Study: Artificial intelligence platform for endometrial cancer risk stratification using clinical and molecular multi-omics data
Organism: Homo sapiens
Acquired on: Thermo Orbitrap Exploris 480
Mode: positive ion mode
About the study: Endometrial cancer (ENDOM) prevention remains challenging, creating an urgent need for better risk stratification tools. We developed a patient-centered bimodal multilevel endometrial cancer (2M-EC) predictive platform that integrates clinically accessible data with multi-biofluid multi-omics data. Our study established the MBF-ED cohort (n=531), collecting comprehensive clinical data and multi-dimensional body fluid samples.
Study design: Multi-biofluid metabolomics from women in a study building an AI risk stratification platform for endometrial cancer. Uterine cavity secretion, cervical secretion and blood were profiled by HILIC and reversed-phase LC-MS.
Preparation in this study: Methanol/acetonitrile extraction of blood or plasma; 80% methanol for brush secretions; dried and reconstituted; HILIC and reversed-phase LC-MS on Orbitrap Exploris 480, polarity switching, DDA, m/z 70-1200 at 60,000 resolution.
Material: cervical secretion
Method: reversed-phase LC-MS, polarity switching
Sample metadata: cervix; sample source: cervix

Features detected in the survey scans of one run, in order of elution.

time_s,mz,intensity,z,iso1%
96,132.138,4.3e6,-,-
96,189.123,4.2e6,-,-
96,281.150,3.9e6,-,-
96,173.078,3.8e6,-,-
96,243.134,3.7e6,-,-
96,282.143,3.1e6,-,-
96,132.102,3.0e6,-,-
96,241.155,3.0e6,-,-
96,542.068,2.6e6,1,19
96,255.132,2.6e6,-,-
96,360.433,2.5e6,-,-
96,138.091,2.4e6,-,-
96,355.695,2.3e6,2,47
96,225.121,2.2e6,-,-
96,166.072,2.1e6,-,-
96,307.044,1.8e6,-,-
96,118.123,1.8e6,-,-
96,524.058,1.7e6,-,-
96,239.103,1.5e6,-,-
96,253.119,1.4e6,-,-
96,211.105,1.4e6,-,-
96,294.145,1.3e6,-,-
96,347.192,1.2e6,-,-
96,247.111,1.2e6,-,-
96,215.139,1.2e6,-,-
96,356.941,1.2e6,-,-
96,357.221,1.1e6,-,-
96,428.036,1.1e6,-,-
96,403.231,1.0e6,-,-
96,246.145,1.0e6,-,-
96,102.091,1.0e6,-,-
96,143.118,9.8e5,-,-
96,176.038,9.7e5,-,-
96,231.170,9.6e5,-,-
96,499.116,9.0e5,-,-
96,279.134,8.6e5,-,-
96,269.088,8.5e5,-,-
96,686.098,7.9e5,-,-
96,824.388,7.8e5,-,-
96,374.203,7.7e5,-,-
96,146.154,7.7e5,-,-
96,268.127,7.6e5,-,-
96,205.064,7.4e5,-,-
96,402.982,7.4e5,-,-
96,320.665,7.0e5,-,-
96,267.134,7.0e5,-,-
96,580.014,6.8e5,-,-
96,187.144,6.5e5,-,-
96,603.262,6.3e5,-,-
96,719.357,6.2e5,2,86
96,293.114,6.0e5,-,-
96,361.172,6.0e5,-,-
96,157.134,5.7e5,-,-
96,128.071,5.6e5,-,-
96,158.154,5.6e5,-,-
96,564.052,5.6e5,-,-
96,536.973,5.4e5,3,72
96,98.060,5.2e5,-,-
96,369.174,5.1e5,-,-
96,89.060,5.0e5,-,-
96,306.713,7.9e5,-,-
96,453.123,6.0e5,-,-
97,274.172,8.0e5,-,-
97,88.076,7.3e5,-,-
97,295.129,5.8e5,-,-
98,306.081,4.2e6,-,-
98,152.057,3.9e6,1,7
98,101.008,2.7e6,-,-
98,88.023,1.7e6,-,-
98,367.150,1.5e6,-,-
98,284.099,1.4e6,-,-
98,322.054,9.0e5,-,-
98,496.340,1.4e6,-,-
99,119.019,2.8e6,-,-
99,104.992,1.7e6,-,-
100,116.986,5.2e6,-,-
100,209.092,6.1e5,-,-
100,192.066,6.0e5,-,-
101,131.049,1.3e6,-,-
102,105.070,7.5e5,-,-
102,415.945,5.2e5,-,-
102,286.037,3.9e6,1,12
102,149.060,3.8e6,1,12
102,391.094,2.4e6,1,28
102,222.044,2.3e6,1,9
102,79.054,1.9e6,-,-
102,270.059,1.9e6,1,18
102,385.084,1.5e6,-,-
102,104.992,1.3e6,-,-
102,247.129,1.2e6,-,-
102,518.214,1.0e6,-,-
102,93.070,8.1e5,-,-
102,240.055,7.2e5,-,-
102,372.148,6.9e5,-,-
102,534.191,6.4e5,-,-
102,407.066,6.2e5,-,-
102,393.127,5.8e5,-,-
102,353.134,5.7e5,-,-
102,269.111,5.3e5,-,-
102,77.039,5.0e5,-,-
